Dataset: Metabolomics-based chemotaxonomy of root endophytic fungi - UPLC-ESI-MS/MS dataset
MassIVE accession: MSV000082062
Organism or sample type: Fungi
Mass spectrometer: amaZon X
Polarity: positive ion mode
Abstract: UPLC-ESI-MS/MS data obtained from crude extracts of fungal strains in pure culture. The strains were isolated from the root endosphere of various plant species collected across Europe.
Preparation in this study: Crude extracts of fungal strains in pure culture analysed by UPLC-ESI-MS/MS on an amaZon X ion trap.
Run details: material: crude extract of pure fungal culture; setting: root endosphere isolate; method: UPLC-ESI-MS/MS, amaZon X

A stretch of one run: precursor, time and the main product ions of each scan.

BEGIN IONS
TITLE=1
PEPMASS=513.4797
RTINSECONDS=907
255.0712 54
256.2530 46
283.2150 32
323.2643 64
327.0397 54
328.1434 26
422.5105 22
475.9836 20
477.3162 100
494.2132 17
495.3145 62
496.1013 30
505.3105 21
511.3485 34
END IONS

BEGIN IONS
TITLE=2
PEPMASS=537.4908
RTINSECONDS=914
197.0333 6
255.0851 100
256.0073 24
284.2349 9
298.3088 13
334.1166 4
475.2506 6
491.3394 7
493.2827 6
497.2296 24
506.2978 7
518.3087 10
519.3339 4
521.2565 10
END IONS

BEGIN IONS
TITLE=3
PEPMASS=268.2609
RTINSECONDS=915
121.0507 3
139.9901 3
155.0003 63
155.8642 3
168.1466 3
174.8520 11
175.0284 4
182.0722 4
184.1468 5
198.1156 3
210.9842 100
211.8969 7
234.0194 7
251.1102 10
END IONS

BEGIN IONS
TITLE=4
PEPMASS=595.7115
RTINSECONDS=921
212.9710 2
255.0808 28
256.0612 5
257.0936 2
271.0880 14
272.0475 5
313.1248 100
314.1614 16
315.1344 2
509.3036 1
537.4862 2
538.3969 1
549.2862 1
END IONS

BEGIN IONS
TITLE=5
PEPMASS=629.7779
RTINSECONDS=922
301.1628 25
302.1448 9
319.2325 2
351.1476 9
374.4594 2
388.4618 3
489.2626 100
490.2999 30
491.2724 6
516.1349 2
571.2866 3
593.3881 2
595.3652 2
613.2499 3
END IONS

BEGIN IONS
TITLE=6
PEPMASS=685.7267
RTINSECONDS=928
243.7720 33
349.2064 24
354.9590 29
368.2094 27
405.1140 32
460.1471 43
515.2338 84
639.2476 49
640.2324 100
640.7751 44
641.1948 27
641.5859 29
649.3031 32
652.5255 28
END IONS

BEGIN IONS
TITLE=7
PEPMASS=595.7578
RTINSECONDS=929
213.0521 2
213.9904 2
255.0763 29
256.1240 3
257.1935 2
271.0960 27
313.1263 100
314.1553 9
315.1401 2
337.1106 2
375.2732 2
548.2112 4
549.2694 2
577.5088 2
END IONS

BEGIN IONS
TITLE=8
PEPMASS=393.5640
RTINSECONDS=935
199.0905 7
211.0621 7
213.0552 3
241.1214 3
251.0589 8
265.1811 4
267.0931 20
268.0803 100
269.1039 41
270.1673 4
297.1488 4
309.1711 6
335.2391 12
375.3163 6
END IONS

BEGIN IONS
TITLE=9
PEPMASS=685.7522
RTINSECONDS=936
287.1472 31
481.2410 54
513.3644 10
515.4255 100
525.2734 60
543.3657 44
545.1469 65
546.2407 22
553.4595 74
635.0541 16
640.1986 58
649.1479 34
683.4277 13
684.2097 42
END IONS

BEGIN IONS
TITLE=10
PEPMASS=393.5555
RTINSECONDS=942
199.0344 9
211.1151 6
213.0495 5
225.1596 5
251.1694 8
253.0721 4
267.0870 21
268.1080 100
269.0953 44
270.0992 7
297.2198 3
309.1501 7
335.1643 17
375.2574 5
END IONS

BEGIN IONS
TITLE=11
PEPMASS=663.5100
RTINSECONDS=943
336.0973 13
337.1296 3
405.1538 2
449.1960 5
489.2976 4
495.2151 22
496.1787 17
549.2334 19
550.1676 6
551.2261 87
552.2211 39
553.2159 4
607.2729 100
608.2762 31
END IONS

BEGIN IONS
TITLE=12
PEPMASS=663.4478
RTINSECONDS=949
218.0601 6
336.1046 41
337.1088 13
449.2365 20
450.1729 5
489.3116 7
495.2328 32
496.2045 13
549.2434 67
550.2440 19
551.2692 100
552.2405 37
607.2675 92
608.2614 30
END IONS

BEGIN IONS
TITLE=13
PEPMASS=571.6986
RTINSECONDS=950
177.0221 3
235.0356 100
235.9997 6
237.0321 4
285.0843 3
291.0793 76
292.1146 10
337.1937 13
359.2242 5
371.1079 11
380.9914 3
543.3046 4
545.2742 3
552.2092 3
END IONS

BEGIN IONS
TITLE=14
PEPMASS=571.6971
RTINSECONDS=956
235.0596 100
236.0605 15
291.0604 56
292.0497 7
317.0627 5
337.2206 13
351.1472 6
359.3176 12
371.1531 19
443.4908 7
462.2094 4
552.2352 6
553.2805 13
570.0845 6
END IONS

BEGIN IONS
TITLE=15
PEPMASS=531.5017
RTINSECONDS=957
195.0320 100
196.0537 9
251.0429 39
251.9491 7
337.1711 16
349.0955 12
359.2179 13
421.2928 7
440.2938 10
459.1181 7
473.3311 9
512.3345 6
513.3097 15
514.3031 11
END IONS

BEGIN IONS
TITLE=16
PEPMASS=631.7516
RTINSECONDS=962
303.1869 22
304.1420 4
351.1187 8
352.1648 2
484.2719 1
491.3056 100
492.2973 38
493.3368 4
629.3380 1
END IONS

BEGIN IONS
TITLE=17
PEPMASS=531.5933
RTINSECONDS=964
194.9845 40
251.0605 45
273.1356 36
274.1336 22
290.7852 19
291.1198 18
345.1298 100
349.1039 68
359.0840 23
487.2162 55
511.5927 22
513.0961 19
513.3668 20
514.3009 18
END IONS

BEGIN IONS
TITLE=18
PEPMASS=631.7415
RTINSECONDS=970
303.1584 9
304.0819 2
313.2115 1
335.2345 4
336.1756 2
351.1357 13
410.1091 1
465.2315 1
491.3167 100
492.3390 25
493.3084 11
574.3472 1
612.4529 1
613.1787 1
END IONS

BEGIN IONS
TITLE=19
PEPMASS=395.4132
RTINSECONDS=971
177.0249 8
215.1308 15
243.1499 10
251.0934 13
268.0977 8
269.1370 100
270.1625 15
271.0577 13
283.1652 8
311.1786 13
337.2141 11
349.1318 8
377.2213 43
378.2052 8
END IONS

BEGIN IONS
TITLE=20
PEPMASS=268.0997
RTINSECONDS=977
109.0861 5
112.1371 6
135.0854 5
152.0814 7
154.9106 38
155.0483 5
174.8546 16
182.1156 8
205.2406 6
210.1898 7
211.0018 100
222.1157 5
233.9345 7
248.1142 10
END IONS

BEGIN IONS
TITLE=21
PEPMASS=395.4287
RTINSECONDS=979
159.0537 17
173.0414 22
187.0479 22
215.1752 21
268.1104 37
269.1456 89
270.1806 15
283.2134 23
311.0790 33
348.2485 56
349.1136 30
377.1494 100
378.1970 21
383.7111 16
END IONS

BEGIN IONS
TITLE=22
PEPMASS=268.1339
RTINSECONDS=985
113.9907 7
123.1115 7
139.0342 5
142.0218 8
154.9152 100
172.8657 5
174.8866 20
178.0217 5
210.2384 8
211.0325 73
223.0200 7
226.1829 7
234.2419 8
250.0721 14
END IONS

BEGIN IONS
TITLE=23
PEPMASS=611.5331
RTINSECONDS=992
185.0399 9
239.0733 9
295.1356 17
313.1650 18
331.1491 19
349.1452 21
471.3520 33
472.4059 10
483.3449 20
484.3810 8
575.3344 27
576.3684 12
593.3414 100
594.3832 28
END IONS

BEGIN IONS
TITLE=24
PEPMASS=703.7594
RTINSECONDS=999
263.1197 11
419.1417 94
526.2780 8
569.2566 100
570.1562 16
570.3861 27
571.2407 12
574.6469 7
634.3397 8
636.3893 19
641.9285 7
652.2407 8
657.2083 19
701.2686 9
END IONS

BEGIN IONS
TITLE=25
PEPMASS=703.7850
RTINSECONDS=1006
313.2032 25
339.2172 44
340.3124 13
350.0842 35
351.1732 14
419.0650 81
467.1807 14
477.2916 19
569.2902 100
570.3278 38
577.2804 18
656.3159 19
657.1906 18
667.8900 14
END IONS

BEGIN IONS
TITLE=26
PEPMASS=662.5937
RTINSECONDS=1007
218.0649 13
236.0546 5
336.1165 90
337.1427 20
338.1571 5
354.1497 11
449.1640 34
450.1696 6
467.2096 4
495.1737 6
549.2234 100
550.2240 25
551.2211 13
607.3341 7
END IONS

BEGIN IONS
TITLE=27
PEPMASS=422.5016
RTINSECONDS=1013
134.0882 13
148.0933 10
162.0011 3
195.0528 6
296.1219 4
322.1644 3
336.1960 100
337.2109 32
338.2177 6
350.2637 16
351.2188 7
352.1114 2
364.2497 4
376.8937 3
END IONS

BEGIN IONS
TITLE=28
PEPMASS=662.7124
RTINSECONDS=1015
218.0314 13
236.0333 4
336.1119 91
337.1211 18
354.1299 7
449.2048 28
450.1999 8
467.1826 3
495.2483 6
549.2034 100
550.1902 23
551.2513 14
552.2638 3
607.2676 9
END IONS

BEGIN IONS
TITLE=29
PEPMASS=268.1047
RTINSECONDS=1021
100.1065 19
114.1002 8
135.0610 6
137.1132 7
154.9485 100
165.8656 5
168.1746 5
169.9594 6
174.8787 20
195.0531 6
211.0039 100
212.1013 5
234.1286 8
250.2414 6
END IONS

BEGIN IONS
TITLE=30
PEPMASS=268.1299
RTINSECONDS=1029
108.0529 6
109.0841 12
137.0219 7
137.9908 9
154.9317 87
164.9286 5
174.9541 18
179.0843 19
180.9606 8
196.9907 6
210.9786 100
224.0843 6
225.9906 12
250.1798 10
END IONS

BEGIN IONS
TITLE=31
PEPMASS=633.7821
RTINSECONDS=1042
305.1481 6
336.0817 9
351.1153 11
352.0719 4
493.3468 100
494.2975 25
495.3038 29
521.1892 12
522.1479 6
549.3562 22
550.3356 11
587.4170 7
614.2664 5
615.3650 6
END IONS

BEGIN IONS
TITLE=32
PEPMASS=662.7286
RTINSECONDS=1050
218.0094 10
336.1144 96
337.0949 19
354.1132 9
449.1808 29
450.1135 8
495.1541 6
496.2433 8
549.2217 100
550.1959 24
551.2689 27
552.1832 8
607.3184 20
608.2527 5
END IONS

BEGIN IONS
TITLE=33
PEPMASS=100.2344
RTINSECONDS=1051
100.5771 100
END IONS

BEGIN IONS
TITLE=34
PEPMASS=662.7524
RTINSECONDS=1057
218.0815 10
336.1007 84
337.1177 17
354.1281 7
449.1949 29
450.2016 7
495.2378 13
496.2697 5
549.1982 100
550.2247 23
551.2441 45
552.2738 12
607.2677 29
608.2886 10
END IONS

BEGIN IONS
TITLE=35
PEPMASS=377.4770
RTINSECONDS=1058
156.9863 13
183.0143 15
195.0231 12
251.1053 31
252.1500 14
253.0847 25
269.1409 13
283.1998 22
293.1682 100
294.1476 24
297.1714 22
307.1655 31
308.7481 17
358.1847 12
END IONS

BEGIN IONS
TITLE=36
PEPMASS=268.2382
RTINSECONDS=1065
108.9905 11
111.0931 14
112.1381 16
121.8670 6
123.1151 6
138.0161 9
154.9773 100
174.8566 36
177.9832 10
211.0019 94
224.0868 10
226.2722 12
232.9288 8
249.1527 9
END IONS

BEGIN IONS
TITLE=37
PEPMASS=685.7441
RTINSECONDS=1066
214.0251 10
427.2400 11
577.4070 8
615.3900 100
616.4221 60
617.3698 10
639.9359 10
640.2474 86
641.2354 25
649.0951 9
649.4176 9
668.2787 9
669.2618 8
683.3925 24
END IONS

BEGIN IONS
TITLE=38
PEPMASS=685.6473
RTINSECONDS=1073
428.9430 20
544.2094 27
556.1696 40
575.3694 34
613.3220 23
615.3085 24
616.4919 49
640.2316 100
641.0734 23
641.4433 32
655.3375 26
668.7453 21
683.2430 24
683.4837 20
END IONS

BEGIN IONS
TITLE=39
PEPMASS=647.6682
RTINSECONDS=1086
235.0116 11
291.0467 18
329.1063 19
335.1553 6
347.0869 12
385.1846 37
386.1545 11
441.2272 100
442.2468 31
479.1650 6
535.1746 5
591.2667 52
592.2953 18
593.2777 5
END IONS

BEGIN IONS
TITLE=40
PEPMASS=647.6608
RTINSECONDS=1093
234.9998 11
273.0466 5
291.0315 13
311.0992 5
329.1058 24
330.1235 5
335.1375 10
347.1209 15
385.1863 34
386.1793 11
441.2301 100
442.2382 28
591.2543 47
592.3528 14
END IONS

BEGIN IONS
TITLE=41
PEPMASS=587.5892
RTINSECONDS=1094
185.0449 12
211.0047 17
221.0380 12
295.1599 21
313.1152 40
331.1115 24
349.1719 53
445.3330 21
447.2893 36
459.3039 34
460.3509 15
551.3576 44
569.3414 100
570.4065 15
END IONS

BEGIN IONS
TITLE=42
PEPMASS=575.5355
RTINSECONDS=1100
163.1240 19
239.0983 31
263.1850 37
313.2579 100
319.1129 40
319.3344 20
335.2297 33
522.9284 22
550.1185 19
552.4268 29
552.8621 19
554.6890 21
556.2783 24
556.8442 19
END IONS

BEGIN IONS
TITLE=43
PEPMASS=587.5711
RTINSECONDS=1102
203.0432 18
295.0918 19
313.1065 22
331.1483 17
349.1277 31
447.3427 30
459.2926 18
459.4853 9
460.3233 9
551.3517 24
552.3600 12
568.0469 9
569.3948 100
570.4048 38
END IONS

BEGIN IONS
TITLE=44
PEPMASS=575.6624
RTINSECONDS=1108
313.2643 100
314.2100 39
318.1648 39
319.2222 34
335.0928 30
340.2544 30
473.3968 42
477.2311 41
527.7206 38
528.6652 44
533.9359 29
534.9031 29
551.4036 42
553.0540 31
END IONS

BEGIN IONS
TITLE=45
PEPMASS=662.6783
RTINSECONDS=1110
218.0618 6
336.1022 66
337.1352 15
354.1221 7
449.2294 23
495.2112 34
496.2372 9
549.2518 92
550.2865 18
551.2529 100
552.2316 16
607.2867 65
608.2620 6
647.2936 5
END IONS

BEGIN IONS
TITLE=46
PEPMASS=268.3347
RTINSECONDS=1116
109.0842 29
126.0131 29
154.9573 33
173.8978 36
182.9376 30
211.0427 63
211.8991 43
221.1170 28
232.0530 55
244.9149 34
248.9916 52
257.2453 34
265.0552 37
266.7304 100
END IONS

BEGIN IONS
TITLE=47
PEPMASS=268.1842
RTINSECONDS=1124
210.9786 94
222.9398 49
241.0789 74
247.7692 100
248.1445 62
250.2309 53
263.2094 54
265.8373 62
END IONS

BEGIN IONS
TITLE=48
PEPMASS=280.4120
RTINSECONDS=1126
120.0535 19
126.0362 25
152.9874 29
180.0165 68
181.9367 20
191.1345 20
257.8903 31
258.8456 32
261.9216 28
271.7635 22
275.8923 100
276.8546 74
277.7236 33
278.7764 33
END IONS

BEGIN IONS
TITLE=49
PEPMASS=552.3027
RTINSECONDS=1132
359.8179 9
361.8146 100
453.1718 11
491.1189 16
491.3470 14
492.0342 21
492.3928 10
492.8127 15
493.0386 11
493.4662 12
493.8769 9
495.4143 13
523.3021 18
523.7715 11
END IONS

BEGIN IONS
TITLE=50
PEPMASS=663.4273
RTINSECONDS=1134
336.0872 43
337.1116 11
449.2054 11
495.2399 35
496.1708 8
549.2483 57
550.2323 13
551.2562 73
552.2513 29
607.2750 100
608.2686 27
632.8185 5
640.0806 6
647.3024 16
END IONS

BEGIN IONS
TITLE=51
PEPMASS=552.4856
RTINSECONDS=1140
361.8510 100
362.8708 17
490.9262 24
491.6011 21
492.1320 12
492.4375 11
492.7588 11
493.7437 11
494.0912 14
495.3445 14
522.8324 13
523.2467 18
523.4790 11
523.8339 12
END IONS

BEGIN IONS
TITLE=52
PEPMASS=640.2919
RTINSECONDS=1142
196.0896 100
197.1499 27
214.0586 52
310.1699 11
416.1115 19
427.1895 46
527.1488 41
528.1837 13
541.7827 11
592.5268 15
610.1476 12
612.2470 22
619.4287 14
640.2986 53
END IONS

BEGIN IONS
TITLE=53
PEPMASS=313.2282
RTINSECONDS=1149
109.0630 100
111.1035 18
123.0371 28
135.0908 16
137.1451 13
219.1529 45
237.1544 71
238.1773 17
239.1335 25
256.0745 13
257.1156 29
278.1354 19
295.1056 17
297.1933 15
END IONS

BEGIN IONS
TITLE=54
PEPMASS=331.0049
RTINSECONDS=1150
109.0703 3
187.0279 3
189.0906 6
191.1525 4
221.0887 2
237.1436 7
255.1236 4
293.0899 4
295.1114 14
296.1595 3
311.2154 12
312.1702 3
313.1864 100
314.1669 14
END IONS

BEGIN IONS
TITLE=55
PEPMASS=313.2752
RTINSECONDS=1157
109.1257 27
111.0135 19
123.0507 33
137.0637 22
139.0409 16
201.0801 16
219.1541 38
229.1469 16
237.1189 100
257.1975 41
278.0862 15
295.1141 33
295.9800 16
302.9188 36
END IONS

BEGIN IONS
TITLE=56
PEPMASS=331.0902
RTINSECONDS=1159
187.0286 3
189.0569 6
191.1669 5
203.0634 3
220.9574 4
237.1871 5
239.0719 3
255.1584 4
277.0850 4
293.1511 5
295.1626 14
311.1925 13
313.1645 100
314.1392 14
END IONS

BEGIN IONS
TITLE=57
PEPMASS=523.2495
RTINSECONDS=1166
151.0666 28
265.1781 20
267.1818 14
299.1727 100
383.2719 13
390.0542 13
471.8039 17
476.6781 17
479.1086 18
482.1826 14
493.3076 15
493.9232 14
498.6723 16
499.0553 14
END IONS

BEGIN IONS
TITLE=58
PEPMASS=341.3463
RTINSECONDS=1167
109.9957 70
110.9150 56
123.0389 45
128.9594 70
135.1451 56
137.0634 72
181.1101 66
231.1008 50
245.1501 100
248.2094 48
285.1817 86
310.8969 43
323.1215 63
338.1808 59
END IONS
